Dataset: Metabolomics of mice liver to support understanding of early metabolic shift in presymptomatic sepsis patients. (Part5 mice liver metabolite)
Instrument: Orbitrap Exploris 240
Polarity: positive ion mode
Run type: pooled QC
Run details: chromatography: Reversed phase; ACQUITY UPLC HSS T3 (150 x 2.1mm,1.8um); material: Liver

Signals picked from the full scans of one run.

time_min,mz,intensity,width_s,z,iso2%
9.07,183.174,2.2e5,7,-,-
9.07,288.225,2.0e5,78,-,-
9.07,399.179,1.9e5,3,-,-
9.08,392.281,6.0e5,6,-,-
9.08,397.236,5.8e5,5,-,-
9.08,357.244,5.1e5,4,-,-
9.08,406.297,2.8e5,5,-,-
9.08,203.080,2.3e5,7,-,-
9.08,411.253,2.3e5,3,-,-
9.08,223.117,1.6e5,24,-,-
9.08,388.254,1.5e5,25,-,-
9.08,422.348,1.5e5,5,-,-
9.08,131.070,1.5e5,6,-,-
9.08,172.153,1.5e5,21,-,-
9.08,176.972,1.3e5,66,-,-
9.08,288.922,1.3e5,18,-,-
9.08,217.106,1.2e5,23,-,-
9.09,719.491,7.0e5,3,-,-
9.09,727.477,3.8e5,3,-,-
9.09,375.255,3.0e5,5,-,-
9.09,116.107,1.6e5,24,-,-
9.10,675.605,2.8e5,7,-,-
9.11,321.167,6.8e5,3,-,-
9.11,742.770,3.2e5,8,-,-
9.11,119.959,1.4e5,74,-,-
9.12,297.082,4.5e5,4,-,-
9.12,85.065,1.3e5,6,-,-
9.13,200.201,1.2e6,5,1,-
9.13,363.320,3.3e5,3,-,-
9.13,592.129,2.5e5,3,-,-
9.13,784.092,2.1e5,5,-,-
9.13,476.306,1.3e5,18,-,-
9.14,421.323,3.9e5,4,-,-
9.14,789.369,2.1e5,7,-,-
9.14,163.112,1.6e5,7,-,-
9.14,790.812,1.4e5,7,-,-
9.15,278.888,1.5e5,6,-,-
9.15,219.174,1.4e5,3,-,-
9.16,709.184,6.3e5,4,-,-
9.16,87.084,2.1e5,5,-,-
9.16,83.060,1.4e5,21,-,-
9.18,247.227,7.8e5,9,1,-
9.18,255.232,3.5e5,12,-,-
9.18,467.205,3.3e5,3,-,-
9.18,710.334,2.6e5,8,-,-
9.18,683.295,2.1e5,7,-,-
9.18,837.445,1.8e5,5,-,-
9.18,660.488,1.6e5,5,-,-
9.18,616.463,1.5e5,6,-,-
9.18,237.221,1.2e5,5,-,-
9.19,421.223,1.3e6,3,1,-
9.19,416.268,1.0e6,4,1,-
9.19,319.284,8.6e5,4,-,-
9.19,459.179,8.6e5,3,1,-
9.19,423.241,6.2e5,4,-,-
9.19,445.224,2.6e5,3,-,-
9.19,886.102,2.2e5,5,-,-
9.19,747.666,2.1e5,6,-,-
9.19,528.411,2.0e5,7,-,-
9.19,572.437,1.5e5,6,-,-
9.19,102.091,1.4e5,8,-,-
9.20,326.378,4.8e5,4,-,-
9.20,886.478,4.0e5,10,-,-
9.20,742.824,3.5e5,9,-,-
9.20,747.720,3.3e5,16,-,-
9.20,710.384,2.8e5,12,-,-
9.20,675.415,2.7e5,8,-,-
9.20,675.511,2.6e5,7,-,-
9.20,886.165,2.2e5,5,-,-
9.20,422.311,1.9e5,3,-,-
9.21,291.253,1.2e6,8,1,-
9.21,788.037,1.0e6,9,-,-
9.21,427.267,5.7e5,5,-,-
9.21,308.279,5.6e5,7,-,-
9.21,787.759,4.8e5,9,2,-
9.21,335.279,4.7e5,9,-,-
9.21,396.332,4.2e5,8,-,-
9.21,440.358,3.3e5,8,-,-
9.21,835.510,3.2e5,7,-,-
9.21,387.274,2.7e5,4,-,-
9.21,791.033,2.7e5,8,-,-
9.21,783.979,2.5e5,6,-,-
9.21,747.562,2.4e5,16,-,-
9.21,484.384,2.2e5,6,-,-
9.21,887.791,2.0e5,6,-,-
9.21,313.235,1.2e5,4,-,-
9.22,834.214,8.6e5,11,-,-
9.22,834.333,7.7e5,9,1,-
9.22,709.235,6.7e5,10,-,-
9.22,352.306,5.5e5,9,-,-
9.22,709.485,3.8e5,12,-,-
9.22,116.071,1.3e5,23,-,-
9.23,273.185,1.3e6,4,-,-
9.23,787.926,8.5e5,13,-,-
9.23,788.205,6.0e5,9,-,-
9.23,834.155,5.3e5,9,-,-
9.23,886.415,3.5e5,8,-,-
9.23,789.479,1.6e5,4,-,-
9.23,789.536,1.4e5,7,-,-
9.24,746.562,1.0e6,8,-,-
9.24,746.457,9.8e5,6,-,-
9.24,709.385,8.7e5,8,-,-
9.24,709.334,7.5e5,7,-,-
9.24,787.815,6.4e5,4,2,-
9.24,834.097,5.5e5,7,-,-
9.24,746.404,5.4e5,8,-,-
9.24,709.285,5.3e5,14,-,-
9.24,709.134,5.2e5,9,-,-
9.24,834.451,4.8e5,9,1,-
9.24,886.354,4.2e5,14,-,-
9.24,834.039,3.3e5,12,-,-
9.24,746.299,3.2e5,5,-,-
9.24,710.534,3.1e5,5,-,-
9.24,789.315,2.6e5,13,-,-
9.24,945.244,2.2e5,12,-,-
9.25,394.280,1.1e6,5,1,-
9.25,746.509,1.1e6,5,-,-
9.25,746.719,9.4e5,3,-,-
9.25,709.434,6.5e5,5,1,-
9.25,835.745,4.3e5,5,-,-
9.25,783.923,3.5e5,9,-,-
9.25,746.880,3.4e5,11,-,-
9.25,306.264,3.4e5,4,-,-
9.25,784.037,3.1e5,9,-,-
9.25,710.482,2.7e5,12,-,-
9.25,886.601,2.4e5,13,-,-
9.25,637.970,1.5e5,22,-,-
9.26,292.248,1.3e6,3,-,-
9.26,834.392,9.7e5,5,-,-
9.26,787.871,9.2e5,5,-,-
9.26,787.982,8.9e5,8,-,-
9.26,834.274,7.3e5,8,-,-
9.26,886.542,4.5e5,5,-,-
9.26,579.404,4.4e5,3,-,-
9.26,789.201,4.3e5,9,-,-
9.26,886.290,4.2e5,14,-,-
9.26,318.244,4.1e5,4,-,-
9.26,95.085,3.9e5,5,-,-
9.26,201.185,3.5e5,3,-,-
9.26,372.347,3.4e5,3,-,-
9.26,323.200,3.2e5,5,-,-
9.26,415.210,3.2e5,6,-,-
9.26,886.668,2.4e5,8,-,-
9.26,945.442,2.1e5,9,-,-
9.26,790.480,2.1e5,7,2,-
9.27,746.616,1.3e6,10,-,-
9.27,746.667,1.2e6,3,-,-
9.27,465.249,1.0e6,4,-,-
9.27,788.149,8.1e5,3,1,-
9.27,788.093,7.5e5,9,-,-
9.27,363.311,7.5e5,4,-,-
9.27,746.772,6.3e5,7,1,-
9.27,746.825,5.9e5,6,-,-
9.27,834.510,5.1e5,4,-,-
9.27,945.376,4.2e5,9,-,-
9.27,385.292,4.1e5,3,-,-
9.27,109.101,4.1e5,5,-,-
9.27,789.259,3.5e5,14,-,-
9.27,301.218,3.1e5,3,-,-
9.27,834.628,3.1e5,9,-,-
9.27,709.085,3.0e5,14,-,-
9.27,790.864,2.7e5,9,-,-
9.29,487.231,1.1e6,5,-,-
9.29,830.155,4.7e5,4,-,-
9.29,746.352,4.2e5,14,-,-
9.29,709.534,3.6e5,3,-,-
9.29,503.205,3.5e5,3,-,-
9.29,787.034,3.4e5,9,-,-
9.29,233.190,3.4e5,3,-,-
9.29,791.089,3.0e5,11,-,-
9.29,310.237,3.0e5,3,-,-
9.29,788.371,2.8e5,7,-,-
9.29,837.564,2.6e5,9,-,-
9.29,637.469,2.2e5,20,-,-
9.29,886.726,2.2e5,9,-,-
9.29,749.244,2.0e5,9,-,-
9.30,268.227,1.0e6,4,-,-
9.30,191.179,8.8e5,4,-,-
9.30,675.509,5.2e5,3,-,-
9.30,835.626,3.3e5,7,-,-
9.30,749.347,2.2e5,7,-,-
9.31,87.077,2.2e5,28,-,-
9.31,115.039,1.5e5,6,-,-
9.32,373.306,6.5e5,4,-,-
9.33,833.979,2.2e5,5,-,-
9.34,214.217,1.8e5,3,-,-
9.35,429.319,6.6e5,4,1,-
9.35,387.274,5.8e5,9,-,-
9.35,531.257,5.4e5,4,-,-
9.35,407.337,1.6e5,3,-,-
9.37,542.324,3.9e5,3,-,-
9.39,377.345,1.7e5,12,-,-
9.39,371.315,1.2e5,7,-,-
9.41,388.278,1.2e5,7,-,-
9.42,405.285,7.7e5,4,1,-
9.42,473.345,2.7e5,3,-,-
9.42,390.358,1.5e5,9,-,-
9.42,623.453,1.4e5,11,2,-
9.42,373.259,1.3e5,3,-,-
9.43,271.190,4.4e5,4,-,-
